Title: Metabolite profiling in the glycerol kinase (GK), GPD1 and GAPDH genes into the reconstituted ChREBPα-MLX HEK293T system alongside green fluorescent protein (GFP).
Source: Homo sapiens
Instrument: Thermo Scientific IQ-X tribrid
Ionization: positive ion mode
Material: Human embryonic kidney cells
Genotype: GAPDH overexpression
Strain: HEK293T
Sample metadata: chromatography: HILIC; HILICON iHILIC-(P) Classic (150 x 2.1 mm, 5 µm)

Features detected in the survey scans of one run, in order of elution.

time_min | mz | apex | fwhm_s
1.49 | 331.205 | 5.5e5 | 4
1.49 | 239.164 | 5.3e5 | 4
1.49 | 271.079 | 4.4e5 | 4
1.49 | 257.175 | 4.2e5 | 4
1.49 | 269.211 | 3.1e5 | 4
1.49 | 283.191 | 3.0e5 | 7
1.49 | 300.181 | 2.7e5 | 6
1.49 | 233.117 | 2.3e5 | 6
1.49 | 237.185 | 2.2e5 | 6
1.49 | 306.155 | 1.1e5 | 12
1.49 | 187.127 | 1.1e5 | 12
1.49 | 213.099 | 1.0e5 | 10
1.49 | 194.085 | 8.6e4 | 10
1.49 | 339.143 | 7.3e4 | 9
1.49 | 323.090 | 6.2e4 | 6
1.49 | 182.191 | 5.7e4 | 9
1.52 | 260.186 | 3.3e5 | 7
1.52 | 197.154 | 2.9e5 | 6
1.52 | 179.143 | 2.2e5 | 6
1.52 | 267.122 | 2.1e5 | 27
1.52 | 301.201 | 1.9e5 | 7
1.52 | 309.133 | 1.6e5 | 12
1.52 | 101.071 | 1.5e5 | 12
1.52 | 295.116 | 1.5e5 | 9
1.52 | 311.090 | 1.2e5 | 7
1.52 | 330.137 | 1.1e5 | 7
1.52 | 353.159 | 1.0e5 | 12
1.52 | 267.100 | 9.8e4 | 7
1.52 | 321.132 | 7.5e4 | 9
1.52 | 367.175 | 6.4e4 | 9
1.54 | 224.128 | 4.1e5 | 6
1.54 | 290.160 | 3.2e5 | 9
1.54 | 185.117 | 3.0e5 | 9
1.54 | 279.171 | 2.6e5 | 6
1.54 | 263.127 | 2.1e5 | 7
1.54 | 262.075 | 1.6e5 | 6
1.54 | 270.134 | 1.3e5 | 10
1.54 | 779.465 | 1.3e5 | 6
1.54 | 262.165 | 1.1e5 | 6
1.54 | 314.106 | 1.1e5 | 7
1.54 | 281.101 | 8.8e4 | 6
1.54 | 170.089 | 8.4e4 | 9
1.54 | 312.145 | 8.0e4 | 6
1.54 | 309.110 | 7.8e4 | 7
1.54 | 282.135 | 7.1e4 | 6
1.54 | 309.074 | 6.5e4 | 6
1.54 | 388.180 | 5.3e4 | 6
1.57 | 194.118 | 6.5e5 | 7
1.57 | 790.539 | 5.9e5 | 6
1.57 | 180.102 | 5.1e5 | 4
1.57 | 768.552 | 5.1e5 | 7
1.57 | 764.523 | 4.5e5 | 7
1.57 | 218.139 | 4.1e5 | 6
1.57 | 792.553 | 3.8e5 | 6
1.57 | 231.123 | 3.8e5 | 6
1.57 | 774.544 | 3.7e5 | 6
1.57 | 214.090 | 3.2e5 | 7
1.57 | 208.133 | 2.9e5 | 6
1.57 | 583.256 | 2.6e5 | 7
1.57 | 271.118 | 2.6e5 | 10
1.57 | 776.558 | 2.5e5 | 6
1.57 | 253.107 | 2.4e5 | 10
1.57 | 259.118 | 2.3e5 | 9
1.57 | 129.091 | 1.7e5 | 7
1.57 | 318.155 | 1.7e5 | 25
1.57 | 297.074 | 1.7e5 | 7
1.57 | 274.129 | 1.6e5 | 7
1.57 | 153.055 | 1.6e5 | 12
1.57 | 283.117 | 1.4e5 | 12
1.57 | 197.081 | 1.1e5 | 10
1.57 | 241.180 | 1.1e5 | 19
1.57 | 200.128 | 9.4e4 | 9
1.57 | 275.149 | 9.0e4 | 6
1.57 | 165.114 | 8.0e4 | 10
1.57 | 313.128 | 8.0e4 | 7
1.57 | 329.160 | 7.6e4 | 10
1.57 | 256.126 | 7.1e4 | 6
1.57 | 331.176 | 6.7e4 | 6
1.57 | 86.096 | 6.3e4 | 7
1.57 | 390.213 | 6.2e4 | 6
1.57 | 369.191 | 5.9e4 | 7
1.59 | 225.112 | 6.3e5 | 27
1.59 | 171.102 | 5.5e5 | 33
1.59 | 740.523 | 4.5e5 | 6
1.59 | 184.061 | 4.2e5 | 6
1.59 | 690.507 | 3.8e5 | 6
1.59 | 585.271 | 3.1e5 | 6
1.59 | 217.107 | 3.0e5 | 7
1.59 | 742.538 | 3.0e5 | 6
1.59 | 264.066 | 2.9e5 | 7
1.59 | 584.262 | 2.4e5 | 6
1.59 | 288.144 | 1.9e5 | 25
1.59 | 207.102 | 1.6e5 | 22
1.59 | 277.101 | 1.5e5 | 13
1.59 | 231.087 | 1.5e5 | 7
1.59 | 257.102 | 1.4e5 | 9
1.59 | 172.153 | 1.1e5 | 84
1.59 | 346.169 | 1.1e5 | 10
1.59 | 344.171 | 1.0e5 | 18
1.59 | 95.060 | 7.6e4 | 10
